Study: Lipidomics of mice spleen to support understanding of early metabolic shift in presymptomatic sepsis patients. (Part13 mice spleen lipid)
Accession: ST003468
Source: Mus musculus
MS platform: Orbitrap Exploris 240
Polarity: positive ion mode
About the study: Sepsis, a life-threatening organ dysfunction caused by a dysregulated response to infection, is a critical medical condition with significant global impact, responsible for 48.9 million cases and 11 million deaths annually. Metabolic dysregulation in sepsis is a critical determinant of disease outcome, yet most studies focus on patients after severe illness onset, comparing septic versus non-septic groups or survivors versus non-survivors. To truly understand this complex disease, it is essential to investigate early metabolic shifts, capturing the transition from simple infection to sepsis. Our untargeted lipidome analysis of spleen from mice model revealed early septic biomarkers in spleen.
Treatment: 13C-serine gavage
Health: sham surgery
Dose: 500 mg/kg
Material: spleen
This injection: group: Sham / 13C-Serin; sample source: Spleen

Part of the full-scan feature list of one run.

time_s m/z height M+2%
572 742.196 4.7e5 -
572 845.291 3.3e5 -
572 958.277 3.2e5 -
572 931.200 3.2e5 -
572 819.360 2.9e5 -
572 732.548 2.1e5 -
573 860.328 9.0e5 55
573 891.211 7.9e5 75
573 359.029 2.5e5 -
573 821.176 2.5e5 -
573 910.226 2.4e5 -
573 874.343 1.4e6 60
573 801.161 5.7e5 71
573 819.178 5.1e5 -
573 859.306 4.4e5 -
573 690.263 3.7e5 -
573 917.116 3.4e5 -
573 932.205 3.2e5 -
573 947.180 3.0e5 101
574 898.184 2.3e6 15
574 982.311 1.4e6 86
574 783.638 1.0e6 -
574 955.283 9.1e5 51
574 762.548 7.7e5 21
574 741.194 6.9e5 -
574 938.233 4.9e5 -
574 968.295 4.8e5 -
574 528.411 2.4e5 -
575 521.327 2.1e5 -
576 1045.204 6.3e5 -
576 915.117 3.4e5 -
577 1000.268 6.1e5 -
577 1002.267 6.0e5 -
577 1048.203 2.3e5 -
578 937.307 2.8e5 39
578 936.305 2.6e5 -
578 777.562 5.7e5 -
578 1001.270 5.5e5 -
578 1100.267 2.5e5 83
578 812.536 2.2e5 -
579 1028.172 2.8e5 83
580 766.538 2.5e5 -
580 732.590 9.4e5 -
580 597.596 4.6e5 -
581 862.633 8.4e5 21
581 596.573 6.4e5 -
581 582.556 2.5e5 -
581 597.569 2.4e5 -
582 576.475 2.0e6 13
582 1098.013 1.4e6 36
582 236.168 2.6e5 -
583 1004.257 2.5e5 -
584 1107.168 9.7e5 -
584 1370.094 4.5e5 51
584 1132.202 3.2e5 -
584 1109.170 2.6e5 -
584 816.541 2.3e5 -
584 894.555 7.0e5 -
584 424.778 5.1e5 -
584 1160.234 3.8e5 104
584 821.591 3.0e5 -
585 720.549 8.0e5 -
585 900.571 5.4e5 -
585 796.574 2.9e5 -
585 969.572 2.3e5 -
586 1104.171 1.4e6 104
586 814.535 1.2e6 -
586 1108.167 5.9e5 -
586 647.457 5.5e5 -
586 917.557 3.6e5 -
586 994.558 3.1e5 -
586 202.653 3.0e5 -
586 884.526 2.3e5 -
586 924.271 1.6e6 -
586 778.576 9.2e5 -
586 829.576 3.7e5 -
586 833.087 3.6e5 -
586 962.540 3.4e5 -
586 425.280 3.1e5 -
587 770.606 1.8e6 17
587 927.270 7.4e5 -
587 865.642 2.8e5 -
587 929.268 2.7e5 -
587 822.091 2.6e5 -
588 808.584 2.2e6 -
588 795.568 1.0e6 -
588 824.556 6.8e5 -
588 868.653 3.8e5 -
588 830.503 3.8e5 -
588 757.622 3.0e5 -
588 883.689 2.9e5 -
588 1134.199 2.7e5 -
588 836.515 2.6e5 -
588 966.561 3.8e5 -
588 821.050 2.4e5 -
589 877.159 7.6e5 -
589 869.653 4.0e5 -
589 895.558 4.0e5 -
590 890.282 1.2e6 67
590 879.158 6.5e5 -
590 839.626 5.3e5 -
590 686.549 2.8e5 -
590 388.254 2.6e5 -
590 242.121 2.4e5 -
590 863.253 2.1e5 -
590 950.249 2.4e6 -
590 858.599 6.0e5 -
590 954.246 5.2e5 -
590 482.493 2.7e5 -
591 901.136 8.3e5 26
591 878.159 5.7e5 -
591 818.567 4.7e5 -
591 908.203 2.7e5 -
592 915.117 1.7e6 88
592 899.140 7.2e5 -
592 881.160 2.1e5 -
592 920.202 8.0e5 -
592 909.202 2.5e5 -
592 821.627 2.2e5 -
593 951.251 2.0e6 49
593 692.523 5.2e5 -
593 809.654 4.7e5 -
593 702.544 3.4e5 -
594 850.251 4.6e5 -
594 852.250 3.5e5 -
594 820.622 3.3e5 -
595 1102.265 4.1e5 35
595 582.509 2.5e5 -
595 603.439 2.1e5 -
596 1072.233 4.5e5 95
596 815.214 5.6e5 61
596 1100.267 4.0e5 -
598 818.214 2.4e5 -
598 1101.266 3.9e5 -
600 796.621 5.8e5 -
604 1031.279 3.9e5 51
604 782.608 2.9e5 -
604 750.544 1.2e6 -
604 1058.312 4.0e5 100
605 760.238 6.0e5 55
605 733.623 2.8e5 -
606 1002.247 4.8e5 86
608 768.554 4.0e5 -
608 586.520 2.6e5 -
609 794.606 1.3e6 -
609 748.586 1.3e6 23
609 726.543 5.8e5 -
609 546.525 2.6e5 -
610 1040.300 9.6e5 -
610 1042.299 9.1e5 43
610 564.535 4.9e5 -
610 991.187 4.5e5 -
610 824.557 4.2e5 -
610 1005.167 9.1e5 100
610 870.553 4.5e5 20
610 990.192 3.6e5 -
610 989.187 3.2e5 -
610 728.604 2.8e5 -
611 808.583 2.2e6 -
611 1026.283 1.2e6 95
611 1011.250 2.7e5 -
611 1025.261 2.6e5 -
611 818.609 2.4e5 -
611 967.210 2.2e5 -
612 1041.300 9.9e5 -
614 740.518 2.1e5 -
615 809.656 2.7e5 -
616 613.481 3.0e5 -
617 1073.235 7.3e5 51
617 1072.234 6.6e5 -
617 608.525 5.0e5 11
617 863.636 3.1e5 -
617 1086.248 2.8e5 -
618 1100.266 1.5e6 99
618 728.230 4.8e5 45
619 862.632 6.5e5 -
619 1088.249 3.3e5 34
619 214.918 2.4e5 -
621 282.905 2.9e5 -
623 776.559 3.1e5 -
623 805.283 2.4e5 -
623 803.286 6.4e5 -
623 300.145 4.6e5 -
624 1105.172 7.3e5 -
624 1161.233 5.3e5 -
624 288.922 2.8e5 -
624 1132.200 2.3e5 -
624 817.300 2.3e5 -
624 350.893 2.2e5 -
624 816.301 2.1e5 -
625 856.149 1.7e6 -
625 1106.170 8.7e5 -
625 891.283 7.1e5 -
625 760.237 5.3e5 -
625 983.316 3.5e5 60
625 842.172 3.3e5 -
625 686.551 2.8e5 -
625 1164.232 2.1e5 -
625 802.285 8.8e5 -
625 839.173 5.5e5 -
